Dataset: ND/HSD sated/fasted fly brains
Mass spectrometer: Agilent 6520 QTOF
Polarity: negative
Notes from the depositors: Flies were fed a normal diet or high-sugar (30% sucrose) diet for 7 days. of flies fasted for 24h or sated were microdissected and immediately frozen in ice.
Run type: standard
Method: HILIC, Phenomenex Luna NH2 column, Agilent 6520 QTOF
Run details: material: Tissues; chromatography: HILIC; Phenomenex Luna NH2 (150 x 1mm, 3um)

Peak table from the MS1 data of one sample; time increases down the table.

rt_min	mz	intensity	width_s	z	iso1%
26.06	314.888	5.9e2	6	-	-
26.06	654.740	5.0e2	17	-	-
26.08	193.052	7.1e2	23	-	-
26.08	254.906	5.6e2	35	-	-
26.10	175.958	6.2e2	25	-	-
26.11	233.060	6.7e2	10	-	-
26.11	614.782	5.0e2	30	-	-
26.15	458.829	7.6e2	35	-	-
26.15	283.263	5.3e2	23	-	-
26.16	457.832	1.2e3	67	-	-
26.16	270.929	9.0e2	6	-	-
26.16	197.036	7.8e2	16	-	-
26.16	289.909	5.5e2	17	-	-
26.18	508.814	5.5e2	9	-	-
26.20	690.761	5.0e2	18	-	-
26.20	235.920	5.0e2	8	-	-
26.21	356.991	5.1e2	15	-	-
26.23	350.856	7.1e2	34	-	-
26.23	507.994	5.9e2	17	-	-
26.23	198.999	5.4e2	17	-	-
26.23	339.892	5.2e2	11	-	-
26.23	314.901	5.0e2	6	-	-
26.25	553.817	8.1e2	30	-	-
26.25	252.924	7.9e2	35	-	-
26.25	175.954	5.3e2	16	-	-
26.26	547.945	1.1e3	15	-	-
26.26	253.021	1.1e3	65	-	-
26.26	285.048	9.4e2	36	-	-
26.26	1062.017	7.8e2	13	-	-
26.26	521.004	7.6e2	12	-	-
26.26	458.833	7.5e2	8	-	-
26.26	158.926	5.9e2	9	-	-
26.26	174.055	5.4e2	9	-	-
26.28	565.947	1.0e3	13	-	-
26.28	518.849	9.0e2	21	1	49
26.28	415.873	9.0e2	47	-	-
26.28	291.088	8.9e2	11	-	-
26.28	477.841	8.9e2	28	-	-
26.28	527.968	7.6e2	17	-	-
26.28	638.785	6.5e2	85	-	-
26.28	176.937	6.2e2	17	-	-
26.28	345.014	5.7e2	22	-	-
26.30	312.982	1.1e3	37	-	-
26.30	291.083	1.1e3	13	-	-
26.30	275.018	1.1e3	28	-	-
26.30	565.955	9.5e2	14	-	-
26.30	593.779	6.0e2	8	-	-
26.30	171.139	5.8e2	50	-	-
26.31	295.888	7.6e2	77	-	-
26.31	672.743	6.4e2	14	-	-
26.31	504.000	6.2e2	10	-	-
26.31	807.989	5.3e2	42	-	-
26.31	583.963	4.9e2	8	-	-
26.33	285.098	8.5e2	30	-	-
26.35	656.790	7.4e2	24	1	52
26.35	313.900	6.1e2	35	-	-
26.35	167.024	5.7e2	11	-	-
26.36	330.906	1.1e3	17	-	-
26.36	595.782	7.0e2	26	-	-
26.36	708.768	6.0e2	7	-	-
26.36	734.762	5.4e2	48	-	-
26.36	254.902	5.3e2	12	-	-
26.36	348.857	4.9e2	6	-	-
26.38	612.786	1.2e3	41	-	-
26.38	578.816	1.1e3	138	1	57
26.38	372.964	5.5e2	13	-	-
26.38	271.882	5.4e2	30	-	-
26.40	595.774	6.7e2	16	-	-
26.41	260.920	6.4e2	40	-	-
26.43	518.852	7.9e2	6	-	-
26.43	152.934	6.1e2	11	-	-
26.43	296.885	5.9e2	21	-	-
26.45	248.970	8.1e2	23	-	-
26.45	374.860	6.6e2	13	-	-
26.45	983.992	5.8e2	9	-	-
26.46	150.939	1.1e3	52	-	-
26.46	212.917	1.0e3	8	-	-
26.46	270.935	9.5e2	13	-	-
26.46	458.827	9.0e2	15	-	-
26.46	348.863	8.8e2	18	-	-
26.46	318.889	8.8e2	38	-	-
26.46	630.785	8.4e2	9	-	-
26.46	295.891	8.1e2	12	-	-
26.46	373.864	6.8e2	23	-	-
26.46	94.982	6.7e2	30	-	-
26.46	554.814	6.6e2	9	-	-
26.48	413.874	1.0e3	18	-	-
26.48	276.880	7.0e2	10	-	-
26.48	339.896	5.9e2	35	-	-
26.50	455.834	8.8e2	88	-	-
26.51	365.888	6.6e2	25	-	-
26.51	152.929	6.2e2	16	-	-
26.51	289.911	5.7e2	10	-	-
26.51	314.897	5.5e2	5	-	-
26.51	332.877	5.2e2	10	-	-
26.53	193.054	5.5e2	14	-	-
26.53	614.791	5.2e2	9	-	-
26.55	629.751	5.4e2	19	-	-
26.55	399.863	5.2e2	28	-	-
26.56	285.097	7.1e2	12	-	-
26.56	494.941	5.3e2	14	-	-
26.56	290.908	4.9e2	29	-	-
26.60	551.786	6.8e2	8	-	-
26.60	235.924	5.7e2	8	-	-
26.61	318.887	7.3e2	4	-	-
26.61	313.897	6.2e2	7	-	-
26.61	117.001	5.1e2	11	-	-
26.63	458.833	7.5e2	6	-	-
26.65	553.806	6.0e2	10	-	-
26.66	553.815	6.4e2	37	-	-
26.68	254.907	7.6e2	12	-	-
26.68	345.014	5.8e2	6	-	-
26.68	577.821	4.9e2	20	-	-
26.70	193.054	6.3e2	21	-	-
26.71	374.856	6.5e2	8	-	-
26.71	350.859	6.3e2	6	-	-
26.71	174.058	6.3e2	6	-	-
26.71	399.861	5.5e2	10	-	-
26.73	275.015	8.3e2	14	-	-
26.73	416.871	7.9e2	30	-	-
26.73	248.971	7.6e2	8	-	-
26.73	167.025	6.7e2	25	-	-
26.73	196.994	4.9e2	9	-	-
26.76	314.894	6.4e2	8	-	-
26.76	629.742	5.8e2	6	-	-
26.76	390.863	5.8e2	12	-	-
26.76	380.906	5.2e2	7	-	-
26.76	348.872	5.0e2	7	-	-
26.78	491.802	1.2e3	109	-	-
26.78	212.915	9.9e2	14	-	-
26.78	508.813	7.4e2	59	-	-
26.78	235.922	6.8e2	11	-	-
26.78	656.788	6.7e2	23	-	-
26.78	313.900	5.8e2	19	-	-
26.80	197.040	9.6e2	20	-	-
26.80	289.908	6.4e2	23	-	-
26.80	672.746	6.2e2	17	-	-
26.80	248.870	5.8e2	18	-	-
26.80	152.933	5.3e2	30	-	-
26.81	121.131	8.4e2	212	-	-
26.81	165.136	7.4e2	90	-	-
26.81	168.965	6.8e2	20	-	-
26.81	175.957	6.6e2	25	-	-
26.81	554.815	6.6e2	14	-	-
26.83	312.980	8.1e2	17	-	-
26.83	368.886	4.9e2	8	-	-
26.85	595.781	6.9e2	42	-	-
26.85	458.833	6.4e2	14	-	-
26.85	638.777	5.4e2	20	-	-
26.85	355.854	5.0e2	9	-	-
26.85	433.834	4.9e2	34	-	-
26.86	330.848	9.7e2	52	-	-
26.86	494.940	5.5e2	31	-	-
26.88	116.963	7.4e2	20	-	-
26.88	285.101	6.6e2	12	-	-
26.90	518.848	7.5e2	26	-	-
26.91	983.999	7.2e2	37	-	-
26.91	807.989	6.8e2	40	-	-
26.91	283.265	5.8e2	30	-	-
26.93	630.782	6.5e2	14	-	-
26.95	551.779	7.5e2	4	-	-
26.95	596.777	5.1e2	8	-	-
26.98	177.041	8.1e2	6	-	-
26.98	285.098	8.1e2	9	-	-
26.98	374.860	5.5e2	63	-	-
27.00	212.913	1.0e3	15	-	-
27.00	521.982	6.3e2	14	-	-
27.01	413.872	8.7e2	14	-	-
27.01	348.864	6.0e2	14	-	-
27.01	171.141	5.8e2	17	-	-
27.01	554.807	5.0e2	11	-	-
27.03	276.883	8.0e2	9	-	-
27.03	199.001	5.6e2	7	-	-
27.03	614.784	5.1e2	15	-	-
27.05	552.807	1.2e3	13	-	-
27.05	440.873	6.4e2	43	-	-
27.05	630.769	4.9e2	7	-	-
27.06	578.811	5.8e2	13	-	-
27.08	458.827	5.8e2	8	-	-
27.10	318.889	9.0e2	48	-	-
27.10	259.920	7.5e2	6	-	-
27.10	289.910	7.5e2	24	-	-
27.10	521.981	6.3e2	38	-	-
27.10	958.971	5.3e2	35	-	-
27.11	413.832	1.1e3	8	-	-
27.11	233.060	9.2e2	17	-	-
27.11	260.921	6.0e2	14	-	-
27.13	194.936	1.2e3	15	-	-
27.13	174.060	1.0e3	31	-	-
27.13	442.018	8.7e2	36	-	-
27.13	416.271	8.3e2	19	-	-
27.13	193.055	8.2e2	13	-	-
27.13	177.043	7.2e2	8	-	-
27.13	390.963	6.7e2	23	-	-
27.13	551.785	6.1e2	15	-	-
27.13	195.036	5.4e2	12	-	-
27.15	174.058	1.2e3	37	-	-
27.15	191.019	6.8e2	18	-	-
27.15	330.847	6.8e2	30	-	-
27.15	373.863	6.3e2	10	-	-
27.16	175.961	6.4e2	11	-	-
27.16	200.003	6.1e2	14	-	-
27.16	271.884	5.2e2	8	-	-
27.18	275.878	8.0e2	15	-	-
27.18	293.175	7.8e2	15	-	-
27.18	207.002	7.6e2	14	-	-
27.18	318.149	5.2e2	10	-	-
27.20	176.935	6.0e2	7	-	-
27.21	212.917	9.8e2	29	-	-
27.21	168.964	6.1e2	25	-	-
27.21	997.002	5.3e2	10	-	-
27.23	268.899	6.1e2	16	-	-
27.23	115.077	5.4e2	29	-	-
27.25	348.862	8.2e2	6	-	-
27.25	280.985	7.6e2	13	-	-
27.25	276.880	7.5e2	57	-	-
27.25	259.922	6.9e2	38	-	-
27.25	295.892	6.7e2	10	-	-
27.26	289.912	9.1e2	17	-	-
27.28	215.914	5.8e2	22	-	-
27.30	330.988	9.5e2	25	-	-
27.30	551.766	6.0e2	8	-	-
27.31	271.158	6.1e2	61	-	-
27.33	444.975	6.7e2	7	-	-
27.33	249.971	5.5e2	9	-	-
27.35	380.975	7.6e2	19	-	-
27.35	345.012	7.6e2	16	-	-
27.36	225.514	1.1e3	6	-	-
27.36	295.887	6.8e2	11	-	-
27.36	494.964	5.5e2	20	-	-
27.38	315.255	8.5e2	33	-	-
27.38	261.128	6.6e2	13	-	-
27.38	458.832	6.4e2	20	-	-
27.40	312.986	1.0e3	82	-	-
27.40	247.043	1.0e3	21	-	-
27.40	416.271	9.6e2	16	-	-
27.40	215.346	9.6e2	25	3	61
27.40	461.307	8.4e2	14	-	-
27.40	487.319	4.9e2	13	-	-
27.41	304.168	6.1e2	21	-	-
27.41	698.908	5.4e2	11	-	-
27.41	112.986	5.0e2	16	-	-
27.43	233.061	8.4e2	20	-	-
27.43	265.150	7.9e2	11	-	-
27.45	192.071	7.1e2	69	-	-
27.46	227.202	1.0e3	11	-	-
27.46	260.918	6.2e2	18	-	-
27.46	253.217	5.6e2	8	-	-
27.46	315.252	5.5e2	9	-	-
27.46	215.916	4.9e2	12	-	-
27.48	150.940	1.1e3	18	-	-
27.48	241.219	8.3e2	15	-	-
27.48	117.002	7.7e2	35	-	-
27.48	211.927	6.2e2	21	-	-
27.48	578.817	6.2e2	24	-	-
27.48	361.192	5.5e2	20	-	-
27.48	235.924	5.1e2	11	-	-
27.50	346.878	7.2e2	34	-	-
27.50	94.982	6.2e2	45	-	-
27.50	523.703	5.2e2	9	-	-
27.51	275.103	5.2e2	13	-	-
27.53	171.140	1.0e3	11	-	-
27.53	311.171	8.0e2	8	-	-
27.53	342.000	5.2e2	30	-	-
27.55	325.183	1.2e3	13	-	-
27.55	416.265	7.0e2	5	-	-
27.55	415.874	5.1e2	8	-	-
27.55	345.014	4.9e2	7	-	-
27.56	289.909	9.4e2	42	-	-
27.56	269.247	8.3e2	9	-	-
27.56	325.187	8.0e2	15	-	-
27.56	275.879	7.5e2	12	-	-
27.56	551.772	7.2e2	26	-	-
27.56	518.850	7.1e2	10	-	-
27.56	276.876	5.7e2	19	-	-
27.58	268.903	9.8e2	30	-	-
27.58	394.975	6.4e2	25	-	-
27.58	339.197	5.8e2	7	-	-
27.60	227.107	9.1e2	13	-	-
27.60	212.917	8.8e2	22	-	-
27.60	318.890	7.3e2	32	-	-
27.60	115.075	5.0e2	12	-	-
27.61	313.909	5.7e2	9	-	-
27.65	209.935	1.0e3	155	-	-
27.65	585.329	8.4e2	54	-	-
27.65	233.064	7.8e2	10	-	-
27.65	205.159	7.8e2	8	-	-
27.65	416.270	7.5e2	21	-	-
27.65	325.018	6.9e2	26	-	-
27.68	536.806	9.2e2	36	-	-
27.68	508.810	5.8e2	30	-	-
27.68	417.075	5.1e2	12	-	-
27.68	368.885	4.9e2	32	-	-
27.70	272.883	8.1e2	22	-	-
27.70	275.104	5.4e2	9	-	-
27.71	174.056	9.0e2	5	-	-
27.71	367.885	8.1e2	14	-	-
27.71	444.864	7.7e2	64	-	-
27.71	116.962	6.2e2	21	-	-
27.71	440.874	6.2e2	13	-	-
27.71	390.962	4.8e2	6	-	-
27.73	225.511	9.5e2	31	-	-
27.73	257.927	8.2e2	27	-	-
27.73	346.878	6.9e2	28	-	-
27.75	1015.985	9.3e2	40	-	-
27.75	413.871	5.2e2	8	-	-
27.75	195.034	4.9e2	11	-	-
27.76	290.909	7.8e2	23	-	-
27.76	533.813	6.4e2	21	-	-
27.78	150.938	1.2e3	17	-	-
27.78	983.999	8.9e2	37	-	-
27.78	177.040	8.1e2	37	-	-
27.78	330.988	8.1e2	22	-	-
27.78	348.875	6.2e2	10	-	-
27.78	227.204	5.2e2	5	-	-
27.78	458.829	4.9e2	11	-	-
27.80	295.891	5.9e2	53	-	-
27.80	518.847	5.3e2	19	-	-
27.81	194.936	9.8e2	37	-	-
27.81	465.305	8.7e2	16	-	-
27.83	173.078	1.2e3	14	-	-
27.83	253.020	9.4e2	14	-	-
27.83	312.982	7.6e2	9	-	-
27.83	465.298	6.4e2	10	-	-
27.83	196.995	6.3e2	23	-	-
27.83	199.171	6.0e2	70	-	-
27.83	451.316	5.6e2	12	-	-
27.85	193.054	1.2e3	67	-	-
27.85	247.043	1.1e3	30	-	-
27.85	365.888	1.1e3	90	-	-
27.85	444.971	4.9e2	12	-	-
27.86	270.933	9.1e2	12	-	-
27.86	268.901	8.6e2	27	-	-
27.86	195.039	6.2e2	12	-	-
27.86	211.923	5.9e2	7	-	-
27.86	330.909	5.2e2	12	-	-
27.88	259.925	5.2e2	9	-	-
27.90	174.058	1.0e3	93	-	-
27.90	275.881	7.0e2	30	-	-
27.91	550.767	1.1e3	95	-	-
27.91	212.915	8.0e2	21	-	-
27.93	413.830	9.7e2	28	-	-
27.93	171.139	8.7e2	34	-	-
27.93	275.102	5.1e2	7	-	-
27.95	260.918	5.3e2	11	-	-
27.96	211.928	6.1e2	6	-	-
27.96	235.919	5.5e2	9	-	-
27.96	195.034	4.9e2	4	-	-
27.98	491.801	8.2e2	13	-	-
27.98	594.773	7.0e2	32	-	-
27.98	268.157	5.7e2	22	-	-
28.00	473.842	1.0e3	8	-	-
28.00	150.936	9.6e2	6	-	-
28.01	173.076	1.1e3	35	-	-
28.01	289.906	8.4e2	8	-	-
28.01	330.847	6.4e2	50	-	-
28.01	318.150	5.0e2	34	-	-
28.03	259.920	9.3e2	4	-	-
28.03	209.069	8.1e2	48	-	-
28.03	325.021	7.5e2	30	-	-
28.05	997.002	6.2e2	4	-	-
28.05	168.961	6.0e2	12	-	-
28.08	290.906	6.8e2	9	-	-
28.08	345.009	5.6e2	12	-	-
28.11	253.018	1.2e3	7	-	-
28.11	293.175	8.0e2	17	-	-
28.11	275.106	5.8e2	7	-	-
28.11	215.915	5.3e2	7	-	-
28.13	259.924	6.4e2	18	-	-
28.15	168.966	6.2e2	16	-	-
28.15	508.816	5.0e2	7	-	-
28.16	257.926	6.5e2	4	-	-
28.16	374.856	6.0e2	9	-	-
28.16	268.158	5.2e2	10	-	-
28.18	552.806	7.3e2	16	-	-
28.18	325.015	6.6e2	15	-	-
28.18	275.882	6.0e2	21	-	-
28.18	533.806	5.0e2	11	-	-
28.20	691.975	1.1e3	23	-	-
28.20	492.799	7.6e2	14	-	-
28.20	227.202	7.0e2	13	-	-
28.21	272.882	7.3e2	12	-	-
28.21	881.023	4.8e2	38	-	-
28.23	330.986	9.6e2	22	-	-
28.23	271.159	5.6e2	8	-	-
28.25	416.270	6.4e2	47	-	-
28.26	354.853	1.1e3	11	-	-
28.26	247.045	9.6e2	7	-	-
28.28	289.909	9.8e2	48	-	-
28.28	235.924	5.7e2	26	-	-
28.30	323.025	8.7e2	21	-	-
28.30	346.874	7.1e2	9	-	-
28.30	138.018	5.3e2	15	-	-
28.31	552.812	9.7e2	28	-	-
28.31	256.236	6.1e2	17	-	-
28.31	958.972	5.4e2	30	-	-
28.31	1031.978	5.0e2	25	-	-
28.33	257.925	5.9e2	8	-	-
28.33	1042.040	5.7e2	46	-	-
28.35	212.916	9.3e2	15	-	-
